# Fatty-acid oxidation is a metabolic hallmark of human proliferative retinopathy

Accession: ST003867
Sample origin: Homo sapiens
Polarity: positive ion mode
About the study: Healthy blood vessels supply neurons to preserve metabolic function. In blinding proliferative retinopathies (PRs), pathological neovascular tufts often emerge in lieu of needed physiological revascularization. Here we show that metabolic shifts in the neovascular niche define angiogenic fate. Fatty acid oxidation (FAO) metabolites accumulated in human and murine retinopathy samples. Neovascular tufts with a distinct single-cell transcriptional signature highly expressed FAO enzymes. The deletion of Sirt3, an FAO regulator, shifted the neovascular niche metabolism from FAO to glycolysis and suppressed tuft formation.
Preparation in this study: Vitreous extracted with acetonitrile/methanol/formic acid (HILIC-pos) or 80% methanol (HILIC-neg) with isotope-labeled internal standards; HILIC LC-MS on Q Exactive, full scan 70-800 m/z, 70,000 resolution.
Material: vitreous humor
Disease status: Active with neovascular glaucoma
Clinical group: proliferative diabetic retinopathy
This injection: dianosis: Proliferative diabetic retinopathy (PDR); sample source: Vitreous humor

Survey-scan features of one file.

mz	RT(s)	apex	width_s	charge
490.374	102	1.1e5	5	-
315.890	102	9.7e4	3	-
460.363	102	9.2e4	5	-
172.115	103	1.7e6	6	1
337.235	103	5.1e5	5	1
313.274	103	4.3e5	5	1
282.279	103	2.2e5	5	-
584.252	103	1.4e5	4	-
389.269	103	1.3e5	4	-
327.289	103	1.0e5	5	-
483.368	103	9.8e4	3	-
411.172	103	9.6e4	4	-
537.192	103	9.0e4	2	-
171.138	103	8.4e5	6	1
361.222	103	2.1e5	5	-
604.406	103	1.7e5	3	-
265.253	103	1.7e5	9	-
337.143	103	1.4e5	6	-
121.028	103	1.3e5	6	-
204.087	103	1.3e5	10	-
325.310	103	1.2e5	6	-
409.367	103	1.2e5	5	-
423.347	103	1.0e5	4	-
299.258	104	1.1e6	4	1
556.275	104	1.0e6	4	1
251.047	104	9.6e5	4	-
287.222	104	7.5e5	4	-
223.096	104	7.4e5	5	-
304.248	104	5.3e5	4	-
313.143	104	3.6e5	4	-
353.341	104	3.4e5	4	-
127.112	104	3.0e5	14	-
297.279	104	2.7e5	6	-
83.085	104	2.2e5	13	-
323.294	104	2.1e5	4	-
381.336	104	2.1e5	5	-
321.241	104	2.0e5	10	-
353.209	104	1.9e5	4	-
425.326	104	1.5e5	8	-
407.352	104	1.4e5	6	-
463.213	104	1.3e5	3	-
407.316	104	1.3e5	5	-
421.367	104	1.2e5	6	-
585.271	104	1.2e5	3	-
590.390	104	1.1e5	2	-
383.331	104	1.1e5	6	-
446.347	104	1.1e5	5	-
243.196	104	9.7e4	4	-
395.206	104	1.5e6	6	1
489.212	104	8.5e5	4	1
467.228	104	8.1e5	5	1
190.050	104	7.6e5	5	-
281.247	104	6.9e5	6	1
668.255	104	5.2e5	4	1
283.263	104	4.2e5	8	1
475.297	104	3.1e5	3	-
301.141	104	2.6e5	4	-
397.331	104	2.4e5	5	-
546.233	104	2.4e5	4	-
309.279	104	2.1e5	7	-
512.285	104	2.1e5	5	-
540.447	104	1.8e5	3	-
511.194	104	1.7e5	2	-
236.114	104	1.7e5	3	-
379.321	104	1.6e5	7	-
369.125	104	1.6e5	3	-
439.378	104	1.4e5	4	-
365.136	104	1.4e5	3	-
414.199	104	1.3e5	6	-
367.321	104	1.3e5	3	-
363.326	104	1.2e5	4	-
345.257	104	1.2e5	4	-
610.577	104	1.1e5	2	-
393.336	104	1.1e5	6	-
460.194	104	1.1e5	3	-
451.378	104	1.1e5	4	-
267.268	104	1.0e5	6	-
343.154	105	9.1e5	4	1
414.227	105	4.9e5	4	-
311.294	105	4.7e5	5	1
105.033	105	4.0e5	5	-
285.242	105	3.0e5	5	-
289.237	105	2.5e5	4	-
113.096	105	2.4e5	14	-
596.234	105	1.9e5	5	-
505.183	105	1.8e5	5	-
562.322	105	1.8e5	5	-
528.223	105	1.8e5	4	-
294.206	105	1.5e5	3	-
277.180	105	1.5e5	10	-
582.546	105	1.5e5	4	-
360.180	105	1.4e5	3	-
409.331	105	1.4e5	4	-
441.321	105	1.3e5	4	-
427.305	105	1.2e5	3	-
351.326	105	1.0e5	5	-
369.300	105	9.7e4	4	-
321.166	106	1.2e6	4	1
504.280	106	5.5e5	4	-
378.212	106	5.5e5	6	-
